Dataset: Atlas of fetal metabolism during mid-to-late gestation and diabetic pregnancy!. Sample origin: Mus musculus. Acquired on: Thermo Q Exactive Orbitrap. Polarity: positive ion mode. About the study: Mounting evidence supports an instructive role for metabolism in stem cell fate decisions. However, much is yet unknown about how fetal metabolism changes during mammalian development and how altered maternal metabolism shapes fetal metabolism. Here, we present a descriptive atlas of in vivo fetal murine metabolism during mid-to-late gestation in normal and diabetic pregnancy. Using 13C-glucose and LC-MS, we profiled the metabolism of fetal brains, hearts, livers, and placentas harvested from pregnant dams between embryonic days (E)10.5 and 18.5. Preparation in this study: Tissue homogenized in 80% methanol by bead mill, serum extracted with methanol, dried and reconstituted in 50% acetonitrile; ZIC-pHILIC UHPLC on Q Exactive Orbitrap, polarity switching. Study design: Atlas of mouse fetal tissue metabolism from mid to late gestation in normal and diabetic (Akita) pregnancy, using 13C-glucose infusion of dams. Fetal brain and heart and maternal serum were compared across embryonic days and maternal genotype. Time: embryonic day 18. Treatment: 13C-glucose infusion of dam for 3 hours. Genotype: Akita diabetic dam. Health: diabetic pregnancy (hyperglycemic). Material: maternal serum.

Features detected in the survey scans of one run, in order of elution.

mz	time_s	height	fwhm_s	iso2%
275.977	1193	9.1e3	273	-
280.982	1193	8.5e3	233	-
390.011	1193	4.9e3	190	-
175.989	1193	4.3e3	47	-
117.139	1193	4.1e3	32	-
297.959	1196	5.2e4	271	-
213.094	1196	1.8e4	161	-
298.958	1196	6.1e3	223	-
279.092	1196	4.3e3	43	-
99.055	1196	4.1e3	36	-
384.904	1200	1.1e4	254	-
159.101	1203	3.5e3	39	-
538.837	1207	1.4e4	233	-
240.918	1207	4.1e3	97	-
656.806	1211	5.2e3	215	-
171.172	1211	4.4e3	29	-
198.000	1214	5.2e4	254	-
162.070	1214	1.6e4	290	-
180.002	1214	1.2e4	237	-
199.013	1214	4.3e3	103	-
374.902	1218	5.1e4	264	-
228.950	1218	1.2e4	265	-
240.047	1218	1.1e4	285	-
235.977	1218	7.6e3	240	-
188.091	1218	4.1e3	89	-
88.058	1218	3.7e3	18	-
154.086	1218	3.6e3	50	-
308.998	1221	7.3e3	229	-
332.052	1221	4.0e3	50	-
219.982	1225	4.9e4	258	-
212.173	1225	2.0e4	29	-
322.903	1225	3.5e3	18	-
169.085	1228	4.7e3	200	-
151.086	1228	3.7e3	61	-
331.001	1228	3.6e3	85	-
163.075	1235	5.1e3	154	-
143.070	1235	4.3e3	46	-
297.924	1239	4.8e3	96	-
315.148	1239	4.0e3	71	-
212.014	1242	3.2e4	18	-
120.023	1242	2.0e4	287	-
274.958	1242	1.3e4	250	-
239.013	1242	5.5e3	237	-
274.943	1246	3.4e4	254	-
365.205	1246	5.1e3	259	-
176.127	1246	4.0e3	43	-
198.148	1246	4.0e3	29	-
226.159	1246	3.6e3	50	-
275.992	1253	5.3e3	194	-
322.909	1253	5.0e3	160	-
221.073	1253	4.0e3	46	-
279.092	1253	3.9e3	32	-
286.200	1253	3.5e3	28	-
379.898	1257	6.4e3	229	-
150.076	1260	6.4e3	297	-
284.293	1260	4.3e3	46	-
278.940	1264	3.4e3	32	-
378.899	1267	3.7e4	263	-
275.942	1267	1.1e4	258	-
275.956	1267	7.3e3	247	-
332.052	1267	4.9e3	108	-
276.990	1267	4.0e3	18	-
210.060	1271	6.0e3	240	-
244.117	1271	5.7e3	248	-
177.085	1271	4.3e3	204	-
415.912	1274	5.8e3	137	-
471.881	1278	8.7e3	212	-
223.979	1278	7.9e3	244	-
419.891	1278	7.7e3	254	-
224.127	1278	5.5e3	284	-
359.916	1278	4.8e3	198	-
299.956	1278	4.8e3	223	-
189.122	1278	4.7e3	265	-
154.086	1278	4.0e3	77	-
198.123	1278	3.8e3	35	-
188.175	1281	5.6e4	116	-
212.063	1281	3.3e4	24	-
300.922	1281	2.2e4	251	-
196.966	1281	2.0e4	251	-
352.919	1281	8.9e3	239	-
554.811	1281	6.2e3	237	-
232.164	1281	5.8e3	95	-
88.058	1281	4.4e3	60	-
161.092	1281	4.1e3	80	-
108.044	1281	3.7e3	49	-
163.029	1285	2.5e4	290	-
178.968	1285	2.2e4	244	-
352.936	1285	1.1e4	250	-
348.977	1285	7.7e3	215	-
295.966	1285	7.5e3	32	-
151.086	1285	4.6e3	32	-
150.026	1285	4.6e3	214	-
95.061	1285	4.4e3	56	-
225.122	1285	3.7e3	59	-
234.966	1285	3.5e3	52	-
212.129	1292	3.9e4	71	-
690.793	1292	5.2e3	216	-
187.096	1292	4.2e3	21	-
533.882	1292	3.6e3	35	-
572.824	1295	7.7e3	239	-
